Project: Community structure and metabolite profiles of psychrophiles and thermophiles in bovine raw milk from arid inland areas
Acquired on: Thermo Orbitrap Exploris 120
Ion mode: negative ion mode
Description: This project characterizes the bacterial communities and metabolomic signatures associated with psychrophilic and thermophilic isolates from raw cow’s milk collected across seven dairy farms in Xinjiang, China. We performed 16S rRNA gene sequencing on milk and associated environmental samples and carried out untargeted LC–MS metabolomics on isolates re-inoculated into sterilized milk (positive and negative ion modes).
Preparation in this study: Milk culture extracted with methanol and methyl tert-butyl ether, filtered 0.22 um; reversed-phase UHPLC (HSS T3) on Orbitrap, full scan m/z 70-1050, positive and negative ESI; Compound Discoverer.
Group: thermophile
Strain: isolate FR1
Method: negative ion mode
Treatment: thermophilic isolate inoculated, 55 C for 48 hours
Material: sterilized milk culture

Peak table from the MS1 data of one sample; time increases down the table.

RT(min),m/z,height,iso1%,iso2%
6.18,426.8775,5.0e4,-,-
6.18,293.2129,5.0e4,-,-
6.18,419.0516,4.4e4,-,-
6.18,214.8599,4.2e4,-,-
6.18,930.6111,4.1e4,-,-
6.18,669.0871,3.2e4,-,-
6.18,686.4786,3.2e4,-,-
6.19,428.8745,1.1e5,-,-
6.19,370.2032,9.3e4,-,-
6.19,349.0559,8.4e4,-,-
6.19,591.2981,6.0e4,-,-
6.19,315.0582,6.0e4,-,-
6.19,821.1326,5.7e4,-,-
6.19,659.3641,4.6e4,-,-
6.19,155.9943,4.5e4,-,-
6.19,318.9056,4.1e4,-,-
6.19,130.9990,4.0e4,-,-
6.19,929.7069,4.0e4,-,-
6.19,972.3745,2.6e4,-,-
6.19,731.1670,6.9e4,-,-
6.19,642.2707,4.3e4,-,-
6.19,705.4733,4.2e4,-,-
6.19,517.2627,3.9e4,-,-
6.19,640.1255,3.6e4,-,-
6.20,607.2952,9.4e4,-,-
6.20,592.4683,7.4e4,-,-
6.20,608.4270,6.6e4,-,-
6.20,603.1340,5.9e4,-,-
6.20,856.6637,5.7e4,-,-
6.20,716.1596,4.4e4,-,-
6.20,821.5683,4.4e4,-,-
6.20,112.0520,3.6e4,-,-
6.20,748.5720,3.5e4,-,-
6.20,527.3188,3.1e4,-,-
6.20,635.1239,2.6e5,33,36
6.20,632.3169,1.5e5,-,-
6.20,403.3074,8.2e4,-,-
6.20,762.1735,7.3e4,-,-
6.20,848.1504,5.8e4,-,-
6.20,439.1771,5.3e4,-,-
6.20,239.1296,5.1e4,-,-
6.20,726.1077,5.1e4,-,-
6.20,509.1713,5.1e4,-,-
6.20,687.2569,4.7e4,-,-
6.20,516.1261,4.2e4,-,-
6.20,651.0892,4.1e4,-,-
6.20,704.1388,3.9e4,-,-
6.20,497.0993,3.9e4,-,-
6.20,577.1856,3.2e4,-,-
6.20,693.1355,3.0e4,-,-
6.20,554.3103,2.9e4,-,-
6.21,745.0792,1.2e5,43,-
6.21,134.8656,1.1e5,-,-
6.21,619.2772,5.7e4,-,-
6.21,458.1718,4.6e4,-,-
6.21,817.1122,4.6e4,-,-
6.21,665.1035,4.4e4,-,-
6.21,674.5167,4.3e4,-,-
6.21,674.5882,3.1e4,-,-
6.21,503.1006,7.9e4,-,-
6.21,431.1527,7.7e4,-,-
6.21,859.1923,5.2e4,-,-
6.21,930.6113,4.7e4,-,-
6.21,553.1789,4.4e4,-,-
6.21,912.1635,5.3e4,-,-
6.21,641.0931,4.2e4,-,-
6.21,523.3324,3.8e4,-,-
6.22,605.2978,1.4e5,-,-
6.22,807.1789,4.2e4,-,-
6.22,173.8294,3.7e4,-,-
6.22,725.0698,3.5e4,-,-
6.22,264.1248,6.3e4,-,-
6.22,493.3396,6.0e4,-,-
6.22,577.3154,5.1e4,-,-
6.22,528.1840,4.8e4,-,-
6.22,581.0348,4.5e4,-,-
6.22,702.5146,4.0e4,-,-
6.22,657.1942,3.7e4,-,-
6.22,611.1627,3.3e4,-,-
6.23,500.0738,2.2e5,-,-
6.23,285.1122,1.9e5,-,-
6.23,323.1544,8.7e4,-,-
6.23,287.1093,5.5e4,-,-
6.23,500.2798,4.4e4,-,-
6.23,146.9940,3.5e4,-,-
6.23,482.3345,3.0e4,-,-
6.23,614.1218,2.3e5,-,-
6.23,669.0641,9.7e4,-,-
6.23,467.1264,9.0e4,-,-
6.23,587.1047,8.6e4,-,-
6.23,606.2992,7.7e4,-,-
6.23,138.0201,6.4e4,-,-
6.23,829.5808,5.0e4,-,-
6.23,781.4908,3.5e4,-,-
6.23,158.9790,3.0e4,-,-
6.24,525.2088,1.9e5,39,-
6.24,307.2650,4.2e4,-,-
6.24,581.4363,4.1e4,-,-
6.24,232.9255,3.6e4,-,-
6.24,790.5999,3.6e4,-,-
6.25,795.1797,8.3e4,-,-
6.25,633.3178,7.3e4,-,-
6.25,826.1856,6.4e4,-,-
6.25,881.1253,4.3e4,-,-
6.25,685.6193,3.9e4,-,-
6.25,465.3266,2.6e5,37,-
6.25,441.1932,1.4e5,35,-
6.25,278.2216,5.0e4,-,-
6.25,821.6326,4.0e4,-,-
6.25,439.2154,3.2e4,-,-
6.26,483.2073,2.4e5,27,-
6.26,846.6804,8.6e4,-,-
6.26,608.2968,5.3e4,-,-
6.26,976.1765,4.3e4,-,-
6.26,747.5249,3.5e4,-,-
6.26,473.2839,1.1e5,-,-
6.27,557.3382,2.0e5,34,-
6.27,309.1540,9.1e4,-,-
6.27,342.2656,6.5e4,-,-
6.27,442.1043,4.6e4,-,-
6.27,941.7389,4.6e4,-,-
6.27,688.4950,4.3e4,-,-
6.27,146.9940,4.0e4,-,-
6.27,489.2786,1.1e5,-,-
6.27,411.2188,8.6e4,-,-
6.27,485.3288,8.6e4,-,-
6.27,997.6256,6.9e4,-,-
6.27,182.9891,5.9e4,-,-
6.27,726.6276,5.4e4,-,-
6.27,849.6503,5.1e4,-,-
6.27,187.0982,4.6e4,-,-
6.27,517.0845,4.4e4,-,-
6.27,527.3190,4.1e4,-,-
6.28,313.2394,1.1e5,-,-
6.28,883.6716,5.1e4,-,-
6.28,657.1947,4.9e4,-,-
6.28,674.5170,4.6e4,-,-
6.28,738.5100,4.4e4,-,-
6.28,769.1169,3.7e4,-,-
6.28,491.1794,6.7e4,-,-
6.28,648.3186,4.9e4,-,-
6.28,303.2337,4.1e4,-,-
6.28,674.5883,3.7e4,-,-
6.29,293.2131,2.1e5,-,-
6.29,733.0780,2.0e5,52,-
6.29,601.3651,1.2e5,-,-
6.29,650.0919,9.2e4,-,-
6.29,788.5472,8.6e4,-,-
6.29,713.1306,6.8e4,-,-
6.29,890.1982,6.8e4,-,-
6.29,664.0679,6.8e4,-,-
6.29,637.2877,6.5e4,-,-
6.29,457.1883,6.5e4,-,-
6.29,761.0731,6.2e4,76,-
6.29,843.5966,5.6e4,-,-
6.29,933.1918,5.2e4,-,-
6.29,653.1165,5.0e4,-,-
6.29,100.9613,4.9e4,-,-
6.29,174.0493,4.3e4,-,-
6.29,776.5557,3.8e4,-,-
6.29,523.3322,3.8e4,-,-
6.29,651.1198,1.7e5,-,-
6.29,501.0725,1.0e5,-,-
6.29,102.9323,7.2e4,-,-
6.29,544.2812,5.8e4,-,-
6.29,283.2287,5.4e4,-,-
6.29,753.3715,5.3e4,-,-
6.29,171.1032,5.2e4,-,-
6.29,517.2631,5.1e4,-,-
6.29,339.2005,4.4e4,-,-
6.29,634.3172,4.0e4,-,-
6.29,659.3632,4.0e4,-,-
6.29,665.1047,3.9e4,-,-
6.29,711.1357,3.3e4,-,-
6.30,115.9211,1.4e5,-,-
6.30,859.1926,7.9e4,-,-
6.30,876.5087,5.8e4,-,-
6.30,209.0675,5.2e4,-,-
6.30,497.0993,4.5e4,-,-
6.30,581.0354,3.8e4,-,-
6.30,402.1326,2.6e5,-,-
6.30,403.1283,1.4e5,29,-
6.30,327.2914,6.7e4,-,-
6.30,540.0774,5.3e4,-,-
6.30,693.1371,5.3e4,-,-
6.30,682.1729,4.6e4,-,-
6.30,381.2082,4.2e4,-,-
6.31,886.4662,1.1e5,69,54
6.31,779.5667,5.7e4,-,-
6.31,527.2244,5.4e4,-,-
6.31,475.2013,4.4e4,-,-
6.31,728.5316,4.3e4,-,-
6.31,471.1210,1.0e5,-,-
6.31,585.1312,5.8e4,-,-
6.31,979.7600,4.1e4,-,-
6.32,413.1978,1.4e5,-,-
6.32,842.5932,9.9e4,-,-
6.32,285.2443,8.6e4,-,-
6.32,437.2686,8.1e4,-,-
6.32,377.2419,7.1e4,-,-
6.32,954.2094,4.9e4,-,-
6.32,729.1510,4.0e4,-,-
6.33,655.1629,7.6e4,-,-
6.33,896.1757,5.8e4,-,-
6.33,637.1457,5.5e4,-,-
6.33,603.4778,4.9e4,-,-
6.33,633.1717,4.7e4,-,-
6.33,453.1140,4.6e4,-,-
6.33,678.3749,4.1e4,-,-
6.33,742.1505,2.7e5,-,-
6.33,830.9554,2.0e5,50,50
6.33,930.4808,1.3e5,62,-
6.33,649.1438,8.7e4,-,-
6.33,758.0488,6.8e4,-,-
6.33,832.1635,3.6e4,-,-
6.34,797.0907,1.9e5,45,-
6.34,715.1310,1.5e5,-,-
6.34,741.0590,1.4e5,49,-
6.34,825.0856,1.3e5,-,-
6.34,365.2374,1.2e5,-,-
6.34,923.2046,8.5e4,-,-
6.34,813.9917,5.9e4,-,-
6.34,411.1824,5.1e4,-,-
6.34,641.0936,4.7e4,-,-
6.34,299.0272,3.7e4,-,-
6.34,395.1873,1.3e5,-,-
6.34,145.9240,9.0e4,-,-
6.34,159.9396,7.4e4,-,-
6.34,747.5240,5.4e4,-,-
6.34,833.9576,4.6e4,-,-
6.34,935.1220,4.3e4,-,-
6.34,141.9242,3.5e4,-,-
6.35,827.1615,2.3e5,30,39
6.35,450.1362,1.3e5,-,-
6.35,161.9141,1.1e5,-,-
6.35,539.0765,1.1e5,-,-
6.35,855.5987,6.9e4,-,-
6.35,373.0462,5.5e4,-,-
6.35,278.2214,5.5e4,-,-
6.35,533.2293,5.2e4,-,-
6.35,299.2601,5.2e4,-,-
6.35,129.0561,4.2e4,-,-
6.35,137.0248,4.1e4,-,-
6.35,383.0719,6.0e4,-,-
6.35,753.4973,5.6e4,-,-
6.35,244.9861,5.0e4,-,-
6.35,100.9613,4.6e4,-,-
6.36,515.1251,1.3e5,-,-
6.36,553.3093,1.0e5,-,-
6.36,648.3184,6.2e4,-,-
6.36,423.2353,4.7e4,-,-
6.36,470.9973,7.6e4,-,-
6.36,481.3661,7.4e4,-,-
6.36,571.1127,6.9e4,-,-
6.36,270.2164,6.4e4,-,-
6.36,612.1174,5.9e4,-,-
6.36,857.1758,5.9e4,-,-
6.36,623.2587,5.4e4,-,-
6.36,767.5451,5.4e4,71,-
6.36,826.1862,5.3e4,-,-
6.36,979.7585,5.1e4,-,-
6.36,581.5286,4.8e4,-,-
6.36,657.1221,4.2e4,-,-
6.36,399.2767,4.0e4,-,-
6.36,838.2457,4.0e4,-,-
6.37,833.2186,9.5e4,64,-
6.37,779.5664,6.8e4,-,-
6.37,581.0349,6.7e4,-,-
6.37,773.5359,6.2e4,-,-
6.37,930.6110,6.0e4,-,-
6.37,821.5684,5.9e4,-,-
6.37,408.2190,5.3e4,-,-
6.37,508.1054,2.5e5,-,-
6.37,552.3115,2.4e5,-,-
6.37,889.0981,2.3e5,36,-
6.37,861.1023,1.2e5,-,-
6.37,679.1997,9.0e4,-,-
6.37,645.3819,5.6e4,-,-
6.37,685.6201,4.8e4,-,-
6.37,816.6188,4.3e4,-,-
6.37,303.2340,3.7e4,-,-
6.37,806.1628,2.2e5,31,-
6.37,779.1442,9.1e4,-,-
6.37,619.1015,6.3e4,-,-
6.37,297.0479,5.6e4,-,-
6.37,489.2556,5.2e4,-,-
6.37,688.4943,5.1e4,-,-
6.37,581.1102,4.6e4,-,-
6.38,891.1732,2.1e5,29,-
6.38,100.1350,2.1e5,-,-
6.38,621.0987,1.2e5,-,-
6.38,623.0959,9.5e4,-,-
6.38,269.2493,7.4e4,-,-
6.38,590.1248,6.1e4,-,-
6.38,409.2793,5.6e4,-,-
6.38,598.3171,5.6e4,-,-
6.38,756.5940,4.9e4,-,-
6.38,122.0000,4.7e4,-,-
6.38,130.0878,1.8e5,-,-
6.38,439.4168,9.4e4,-,-
6.38,752.3756,5.8e4,-,-
6.38,738.5098,5.8e4,-,-
6.38,753.3728,5.0e4,-,-
6.39,293.2131,1.8e5,-,-
6.39,713.1583,9.1e4,-,-
6.39,685.4257,6.2e4,-,-
6.39,533.2290,5.8e4,-,-
6.39,442.1961,5.2e4,-,-
6.39,564.3462,2.3e5,-,-
6.39,209.0675,6.3e4,-,-
6.39,890.1983,6.2e4,-,-
6.40,953.1108,2.2e5,43,-
6.40,649.0914,1.8e5,-,-
6.40,597.3155,1.1e5,-,-
6.40,843.1565,7.9e4,-,-
6.40,424.2140,7.7e4,-,-
6.40,616.1428,4.5e4,-,-
6.40,489.2787,1.9e5,-,-
6.40,925.1163,1.3e5,-,-
6.40,563.3368,8.5e4,-,-
6.40,669.0880,5.8e4,83,-
6.40,960.1897,5.5e4,-,-
6.40,129.0561,4.7e4,-,-
6.40,675.3563,4.6e4,-,-
6.40,756.5525,4.1e4,-,-
6.40,769.1155,3.9e4,-,-
6.41,870.1753,1.6e5,64,-
6.41,424.1858,1.1e5,-,-
6.41,383.0717,6.8e4,-,-
6.41,705.4731,5.5e4,-,-
6.41,535.0095,2.0e5,-,-
6.41,777.1679,1.0e5,-,-
6.41,674.1124,8.9e4,-,-
6.41,935.2010,7.6e4,-,-
6.41,423.2348,7.3e4,-,-
6.41,585.1308,5.7e4,-,-
6.41,187.0982,5.0e4,-,-
6.41,956.1901,4.6e4,-,-
6.42,525.0949,2.0e5,-,-
6.42,537.0067,1.5e5,-,-
6.42,445.0858,7.3e4,-,-
6.42,847.4771,7.1e4,-,-
6.42,171.1031,5.8e4,-,-
6.42,395.0611,5.7e4,-,-
6.42,526.0929,1.4e5,40,-
6.42,270.2165,7.6e4,-,-
6.42,224.0283,7.1e4,-,-
6.42,294.8319,6.3e4,-,-
6.42,817.5803,6.0e4,-,-
6.42,125.9293,4.7e4,-,-
6.43,499.6463,1.5e5,-,-
6.43,934.1882,1.3e5,-,-
6.43,241.0395,6.6e4,-,-
6.43,855.5982,5.7e4,-,-
6.43,694.4775,5.4e4,-,-
6.43,767.1143,5.3e4,-,-
6.43,527.6486,1.3e5,-,-
6.43,393.0983,1.2e5,-,-
6.43,765.1453,6.2e4,-,-
6.43,111.0204,5.5e4,-,-
6.43,657.1220,4.4e4,-,-
6.43,756.5945,4.2e4,-,-
6.44,679.3868,9.8e4,-,-
6.44,411.1824,8.6e4,-,-
6.44,409.2634,8.2e4,-,-
6.44,572.3395,7.3e4,-,-
6.44,239.1296,7.1e4,-,-
6.44,329.1099,7.0e4,-,-
6.44,876.5075,6.4e4,-,-
6.44,101.9123,5.6e4,-,-
6.44,371.0669,1.0e5,-,-
6.44,841.1804,8.5e4,-,-
6.44,100.9613,5.5e4,-,-
6.44,681.5107,4.8e4,-,-
6.45,645.3819,7.4e4,-,-
6.45,797.0914,6.9e4,-,-
6.45,828.1658,6.6e4,-,-
6.45,811.3406,6.2e4,-,-
6.45,272.2320,5.4e4,-,-
6.45,708.4927,4.4e4,-,-
6.45,649.1438,8.5e4,-,-
6.45,599.0219,7.5e4,-,-
6.45,829.5797,6.2e4,-,-
6.45,571.1134,5.6e4,-,-
6.45,544.2813,5.2e4,-,-
6.45,849.6495,5.1e4,-,-
6.45,449.3320,4.8e4,-,-
6.45,717.1611,4.7e4,-,-
6.46,412.2502,1.3e5,40,-
6.46,794.5503,7.7e4,-,-
6.46,509.1016,2.3e5,29,-
6.46,419.0518,1.9e5,-,-
6.46,712.4630,1.3e5,-,-
6.46,685.4461,1.2e5,-,-
6.46,463.0968,8.9e4,-,-
6.46,445.0858,7.9e4,-,-
6.46,649.0228,7.4e4,-,-
6.46,676.5009,5.9e4,-,-
6.46,838.1416,4.5e4,-,-
6.46,516.2202,4.4e4,-,-
